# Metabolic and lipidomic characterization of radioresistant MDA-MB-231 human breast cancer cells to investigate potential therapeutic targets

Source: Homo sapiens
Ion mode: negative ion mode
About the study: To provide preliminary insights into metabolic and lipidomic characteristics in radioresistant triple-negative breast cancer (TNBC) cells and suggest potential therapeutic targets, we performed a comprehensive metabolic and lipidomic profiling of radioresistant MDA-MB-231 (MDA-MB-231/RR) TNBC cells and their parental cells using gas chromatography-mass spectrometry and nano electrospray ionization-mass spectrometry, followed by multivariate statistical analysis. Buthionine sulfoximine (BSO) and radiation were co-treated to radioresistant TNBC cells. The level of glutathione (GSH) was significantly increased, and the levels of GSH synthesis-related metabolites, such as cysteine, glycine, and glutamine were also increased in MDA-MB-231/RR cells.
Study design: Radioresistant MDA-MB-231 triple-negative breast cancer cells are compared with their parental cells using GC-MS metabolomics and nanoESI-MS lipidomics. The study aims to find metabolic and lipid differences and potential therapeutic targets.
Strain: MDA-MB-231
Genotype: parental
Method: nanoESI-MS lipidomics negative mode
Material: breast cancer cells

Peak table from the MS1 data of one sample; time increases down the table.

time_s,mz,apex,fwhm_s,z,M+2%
101,776.4,2.4e3,1,-,-
101,1064.9,2.4e3,21,-,-
101,831.8,2.7e3,17,-,-
101,816.4,2.6e3,8,-,-
101,721.6,2.3e3,6,-,-
101,539.1,6.2e3,4,-,-
101,835.6,5.1e3,3,-,-
101,647.1,2.7e3,9,-,-
101,534.4,4.2e3,3,-,-
101,804.4,2.4e3,6,-,-
101,838.5,2.3e3,7,-,-
101,812.3,2.3e3,3,1,-
101,1065.5,2.3e3,7,-,-
101,778.5,2.2e3,10,1,-
101,632.0,2.8e3,11,-,-
101,732.4,2.4e3,6,-,-
101,648.3,2.3e3,6,-,-
101,693.5,2.2e3,10,-,-
102,568.1,5.2e3,7,-,-
102,557.0,4.5e3,6,-,-
102,613.8,3.3e3,4,-,-
102,510.6,3.1e3,2,-,-
102,538.1,6.3e3,12,-,-
102,761.7,4.3e3,3,-,-
102,831.5,2.4e3,4,-,-
102,596.1,6.0e3,8,-,-
102,610.2,5.8e3,12,-,-
102,613.1,4.1e3,9,-,-
102,578.2,4.0e3,1,-,-
102,806.4,2.6e3,6,-,-
102,636.9,2.4e3,3,-,-
102,820.5,2.3e3,5,-,-
102,642.0,2.2e3,5,-,-
102,889.6,3.2e3,6,-,-
102,591.4,2.6e3,3,-,-
102,833.1,2.6e3,6,-,-
102,1012.5,2.5e3,15,-,-
102,835.0,2.5e3,1,-,-
102,589.0,4.8e3,12,-,-
102,834.5,3.9e3,4,-,-
102,579.2,3.2e3,5,-,-
102,556.3,3.1e3,4,-,-
102,774.5,2.6e3,7,-,-
102,1039.7,2.2e3,6,-,-
102,582.5,5.6e3,10,-,-
102,776.6,3.5e3,9,1,-
102,1066.1,2.7e3,20,-,-
102,783.3,2.6e3,6,-,-
102,1061.5,2.3e3,10,-,-
102,773.6,2.2e3,6,-,-
102,1037.3,2.2e3,1,-,-
102,560.0,5.7e3,2,-,-
102,612.4,4.9e3,23,-,-
102,864.6,3.5e3,3,-,-
102,510.0,3.2e3,6,-,-
102,507.1,2.8e3,11,-,-
102,640.0,2.3e3,6,-,-
102,640.1,2.2e3,5,-,-
102,567.2,4.8e3,6,-,-
102,784.1,3.7e3,16,-,-
102,539.8,2.4e3,3,-,-
102,791.5,2.4e3,7,-,-
103,837.5,3.1e3,3,-,-
103,616.3,3.9e3,1,-,-
103,887.0,2.9e3,2,-,-
103,615.0,2.4e3,4,-,-
103,857.7,2.2e3,2,-,-
103,1037.6,2.2e3,7,-,-
103,807.6,5.0e3,5,-,-
103,607.1,4.9e3,6,-,-
103,748.6,4.8e3,4,-,-
103,607.8,3.8e3,2,-,-
103,819.5,2.9e3,8,-,-
103,1062.6,2.8e3,8,-,-
103,759.4,4.8e3,10,-,-
103,533.1,2.8e3,11,-,-
103,863.2,2.7e3,2,-,-
103,558.4,5.8e3,8,-,-
103,618.0,3.2e3,6,-,-
103,620.2,2.4e3,8,1,-
103,595.2,4.2e3,1,-,-
103,818.5,4.0e3,8,-,-
103,807.0,3.8e3,6,-,-
103,632.1,2.8e3,6,-,-
103,1013.4,2.7e3,4,-,-
103,821.6,2.6e3,4,-,-
103,1038.7,2.6e3,5,1,-
103,633.9,2.2e3,1,-,-
103,606.6,4.2e3,4,-,-
103,548.2,2.7e3,4,-,-
103,1067.6,2.6e3,10,-,-
103,835.6,5.1e3,3,-,-
103,540.1,3.8e3,7,-,-
103,590.2,3.5e3,9,-,-
103,597.5,3.4e3,6,-,-
103,590.9,3.1e3,3,-,-
103,804.5,2.7e3,6,-,-
103,746.5,2.6e3,3,-,-
103,774.7,2.3e3,2,-,-
104,550.1,3.9e3,8,-,-
104,833.9,3.6e3,4,-,-
104,567.8,3.5e3,4,-,-
104,888.6,3.5e3,5,-,-
104,861.8,3.3e3,3,1,-
104,576.7,3.1e3,13,-,-
104,1038.5,2.5e3,6,1,-
104,750.5,2.5e3,7,-,-
104,857.5,2.4e3,6,-,-
104,790.4,4.1e3,11,-,-
104,719.6,3.1e3,1,-,-
104,810.1,3.0e3,5,-,-
104,1040.6,3.0e3,16,-,-
104,1040.9,2.8e3,9,-,-
104,641.1,2.4e3,4,-,-
104,842.4,2.2e3,6,-,-
104,863.8,4.6e3,1,-,-
104,836.7,3.3e3,2,1,-
104,721.6,2.7e3,3,-,-
104,618.1,2.5e3,1,-,-
104,636.1,2.4e3,8,-,-
104,820.5,2.3e3,7,-,-
104,538.4,5.2e3,3,-,-
104,577.9,4.0e3,4,-,-
104,888.6,4.0e3,3,-,-
104,593.6,3.1e3,1,-,-
104,806.4,2.6e3,2,-,-
104,551.6,2.3e3,6,-,-
104,761.3,5.1e3,11,-,-
104,580.8,3.3e3,3,-,-
104,595.7,3.0e3,1,-,-
104,749.6,2.4e3,5,-,-
104,764.5,2.2e3,9,-,-
104,510.2,3.4e3,7,-,-
104,832.2,2.8e3,15,-,-
104,792.4,2.7e3,11,1,-
104,1068.8,2.3e3,2,-,-
104,863.6,6.0e3,7,-,-
104,511.1,5.5e3,5,1,-
104,552.2,3.4e3,7,-,-
104,593.4,3.2e3,2,-,-
104,776.4,2.6e3,2,1,-
104,654.1,2.4e3,2,-,-
104,1012.6,2.3e3,9,-,-
104,1039.9,2.3e3,6,-,-
104,592.1,4.0e3,7,-,-
104,616.6,3.3e3,5,-,-
104,774.5,3.2e3,6,-,-
104,1041.6,2.7e3,2,-,-
105,578.2,5.0e3,6,1,-
105,580.2,3.7e3,11,-,-
105,581.9,3.2e3,5,-,-
105,747.2,2.8e3,1,-,-
105,600.2,2.6e3,4,-,-
105,816.4,2.4e3,7,-,-
105,560.3,4.3e3,5,-,-
105,579.8,2.8e3,2,-,-
105,549.1,2.7e3,5,-,-
105,556.3,2.5e3,6,-,-
105,718.6,4.2e3,7,1,-
105,614.3,3.3e3,5,-,-
105,576.0,3.1e3,6,-,-
105,631.0,2.9e3,10,-,-
105,773.7,2.7e3,3,-,-
105,610.2,6.0e3,14,-,-
105,886.6,5.9e3,5,-,-
105,612.7,5.1e3,13,-,-
105,775.6,3.4e3,5,-,-
105,591.0,3.0e3,11,-,-
105,791.4,2.8e3,5,-,-
105,634.1,2.6e3,5,-,-
105,634.3,2.5e3,13,-,-
105,624.0,2.5e3,11,-,-
105,883.5,2.4e3,5,-,-
105,837.1,2.3e3,2,-,-
105,560.2,4.5e3,6,-,-
105,618.1,3.2e3,6,-,-
105,790.0,3.0e3,3,-,-
105,758.7,2.9e3,1,-,-
105,575.2,2.3e3,3,-,-
105,819.7,2.3e3,3,1,-
105,511.1,5.8e3,9,-,-
105,607.0,4.8e3,5,-,-
105,758.1,4.7e3,5,-,-
105,864.6,3.7e3,4,-,-
105,831.4,2.7e3,4,-,-
105,1042.5,2.5e3,1,-,-
105,804.5,2.4e3,7,-,-
105,1039.2,2.2e3,3,-,-
105,567.1,4.7e3,12,-,-
105,833.8,3.2e3,2,-,-
105,888.8,3.0e3,3,-,-
105,484.3,2.6e3,7,-,-
105,577.3,2.4e3,4,-,-
106,886.8,4.7e3,1,-,-
106,589.3,4.1e3,9,-,-
106,557.0,4.1e3,7,-,-
106,812.4,3.0e3,10,-,-
106,1039.6,2.2e3,3,-,-
106,624.5,2.2e3,2,-,-
106,818.5,4.2e3,3,-,-
106,1064.7,2.6e3,8,-,-
106,764.6,2.5e3,6,-,-
106,512.2,2.5e3,7,-,-
106,812.2,2.3e3,2,-,-
106,642.3,2.3e3,6,-,-
106,553.2,2.2e3,9,-,-
106,835.8,4.3e3,2,-,-
106,593.5,3.1e3,1,-,-
106,837.6,2.8e3,3,-,-
106,722.6,2.3e3,2,-,-
106,587.6,4.8e3,5,-,-
106,582.1,4.8e3,5,-,-
106,1066.7,3.1e3,9,-,-
106,552.3,2.9e3,7,-,-
106,626.1,2.3e3,12,-,-
106,596.3,6.1e3,12,-,-
106,616.1,5.9e3,9,-,-
106,589.1,4.7e3,4,-,-
106,718.6,3.7e3,5,-,-
106,805.8,3.5e3,3,-,-
106,832.7,2.6e3,8,-,-
106,599.6,2.4e3,12,-,-
106,834.7,3.2e3,3,-,-
106,1015.5,2.2e3,3,-,-
106,777.5,2.2e3,6,-,-
106,807.5,5.2e3,9,-,-
106,592.2,5.0e3,6,-,-
106,861.6,4.8e3,5,-,-
106,588.3,4.7e3,5,-,-
106,784.2,3.9e3,16,-,-
106,568.5,3.8e3,1,-,-
106,807.0,3.5e3,3,-,-
106,637.5,2.2e3,4,-,-
106,617.0,3.2e3,8,-,-
106,1041.5,2.7e3,11,-,-
106,811.4,2.4e3,1,-,-
106,633.7,2.3e3,4,-,-
106,553.2,2.2e3,5,-,-
107,576.1,3.8e3,9,-,-
107,838.6,2.6e3,7,1,-
107,884.6,2.3e3,7,-,-
107,561.7,6.2e3,6,-,-
107,511.3,5.2e3,2,-,-
107,606.8,4.6e3,7,-,-
107,549.2,2.7e3,6,-,-
107,863.6,6.1e3,3,-,-
107,835.6,5.3e3,5,-,-
107,538.6,3.9e3,3,-,-
107,791.5,2.4e3,4,-,-
107,590.6,2.2e3,1,-,-
107,834.5,3.6e3,8,-,-
107,857.6,2.2e3,6,-,-
107,595.2,5.2e3,5,-,-
107,748.6,5.1e3,6,-,-
107,534.3,4.6e3,2,-,-
107,579.2,2.7e3,6,-,-
107,862.7,2.5e3,3,-,-
107,619.1,2.3e3,5,-,-
107,612.3,5.4e3,19,-,-
107,632.1,3.9e3,5,-,-
107,533.3,2.8e3,14,-,-
107,883.6,2.6e3,8,-,-
107,722.6,3.3e3,3,-,-
107,819.5,3.1e3,3,-,-
107,806.5,3.1e3,11,-,-
107,837.6,3.0e3,4,-,-
107,539.7,2.7e3,2,-,-
107,551.4,2.7e3,3,-,-
107,640.1,2.6e3,4,-,-
107,812.5,2.3e3,7,-,-
108,509.3,5.1e3,1,-,-
108,835.8,4.5e3,2,-,-
108,773.6,2.7e3,6,-,-
108,762.5,2.6e3,7,-,-
108,758.9,2.9e3,6,-,-
108,766.6,2.2e3,7,-,-
108,510.7,3.8e3,4,-,-
108,540.2,3.1e3,10,1,-
108,750.6,2.7e3,8,-,-
108,749.6,2.6e3,2,-,-
108,774.4,2.4e3,4,-,-
108,777.5,2.3e3,8,-,-
108,589.8,3.6e3,3,-,-
108,807.0,2.9e3,6,-,-
108,790.0,2.8e3,1,-,-
108,790.8,2.7e3,2,-,-
108,832.4,2.6e3,5,-,-
108,649.1,2.2e3,8,-,-
108,550.2,3.4e3,2,-,-
108,719.7,3.2e3,3,-,-
108,626.1,2.3e3,9,-,-
108,784.2,3.3e3,11,-,-
108,746.7,2.4e3,4,-,-
108,844.5,2.3e3,2,-,-
108,758.2,4.5e3,2,-,-
108,556.6,3.8e3,3,-,-
108,512.1,3.0e3,4,-,-
108,748.3,2.6e3,1,-,-
108,507.1,2.6e3,7,-,-
109,789.4,5.9e3,9,-,-
109,810.4,4.0e3,12,-,-
109,889.6,3.9e3,6,-,-
109,836.5,3.6e3,1,-,-
109,578.8,2.6e3,6,-,-
109,640.1,2.5e3,1,-,-
109,580.3,4.1e3,7,-,-
109,818.4,3.7e3,6,-,-
109,1040.7,3.1e3,5,-,-
109,719.6,2.6e3,3,-,-
109,721.6,2.6e3,6,-,-
109,844.5,2.5e3,5,-,-
109,745.7,2.5e3,2,-,-
109,835.0,2.2e3,4,-,-
109,863.7,5.1e3,3,-,-
109,790.5,4.9e3,9,-,-
109,831.8,3.0e3,6,-,-
109,630.4,2.7e3,10,-,-
109,844.4,2.6e3,5,-,-
109,617.4,2.3e3,2,-,-
109,1088.7,2.2e3,3,-,-
109,575.9,3.1e3,2,-,-
109,633.1,3.0e3,11,-,-
109,581.2,2.7e3,2,-,-
109,615.5,2.4e3,1,-,-
109,577.9,4.7e3,3,-,-
109,581.0,3.3e3,8,-,-
109,833.6,3.2e3,4,-,-
109,550.6,3.0e3,4,-,-
109,622.1,2.4e3,16,-,-
109,606.0,2.2e3,7,-,-
109,789.4,5.6e3,7,-,-
109,559.9,4.5e3,7,-,-
109,615.6,4.1e3,6,-,-
109,861.6,4.0e3,7,-,-
109,789.9,3.9e3,1,1,-
109,508.6,3.7e3,2,-,-
109,1064.4,2.4e3,3,-,-
109,636.9,2.4e3,6,-,-
109,835.6,5.6e3,3,-,-
109,808.0,4.9e3,5,-,-
109,606.4,3.3e3,4,-,-
110,557.2,4.8e3,1,-,-
110,758.4,3.8e3,3,-,-
110,833.1,2.9e3,3,-,-
110,859.6,2.8e3,3,-,-
110,507.2,2.8e3,6,-,-
110,775.8,2.5e3,1,-,-
110,1036.7,2.3e3,8,-,-
110,523.1,2.2e3,5,-,-
110,807.5,4.8e3,2,-,-
110,580.9,3.1e3,5,-,-
110,1065.4,2.6e3,3,-,-
110,598.4,2.5e3,2,-,-
110,614.1,3.2e3,10,-,-
110,577.1,2.7e3,10,-,-
110,1064.8,2.4e3,3,-,-
110,778.6,2.3e3,9,-,-
110,550.1,3.4e3,6,-,-
110,552.2,3.1e3,8,-,-
110,589.5,3.1e3,6,-,-
110,719.6,3.1e3,4,-,-
110,569.2,3.0e3,10,-,-
110,557.8,2.6e3,4,-,-
110,818.0,2.5e3,2,-,-
110,774.7,2.2e3,2,-,-
110,759.5,4.9e3,6,-,-
110,861.6,4.7e3,6,-,-
110,836.6,4.0e3,9,-,-
110,632.8,3.5e3,11,-,-
110,579.3,2.9e3,6,-,-
110,1038.4,2.2e3,6,-,-
110,509.1,6.2e3,6,-,-
110,863.7,5.8e3,2,-,-
110,607.3,4.5e3,3,-,-
110,589.0,4.3e3,6,-,-
110,597.0,3.6e3,8,-,-
110,613.3,3.6e3,5,-,-
110,722.7,2.4e3,3,-,-
110,821.5,2.2e3,4,1,-
110,538.6,4.3e3,1,-,-
110,616.2,4.2e3,2,-,-
110,834.5,3.3e3,4,-,-
110,606.3,3.0e3,2,-,-
110,819.5,2.7e3,4,-,-
110,1039.6,2.6e3,6,-,-
110,620.2,2.2e3,8,-,-
111,608.3,6.3e3,10,-,-
111,761.3,5.2e3,6,1,-
111,609.6,4.3e3,6,-,-
111,784.8,3.7e3,12,-,-
111,775.6,3.4e3,8,-,-
111,833.3,3.0e3,4,-,-
111,883.7,3.0e3,2,-,-
111,557.1,4.8e3,8,-,-
111,864.6,3.6e3,8,-,-
111,568.6,3.4e3,1,-,-
111,640.1,2.7e3,6,-,-
111,642.1,2.4e3,8,-,-
111,804.5,2.3e3,6,-,-
111,1037.5,2.2e3,7,-,-
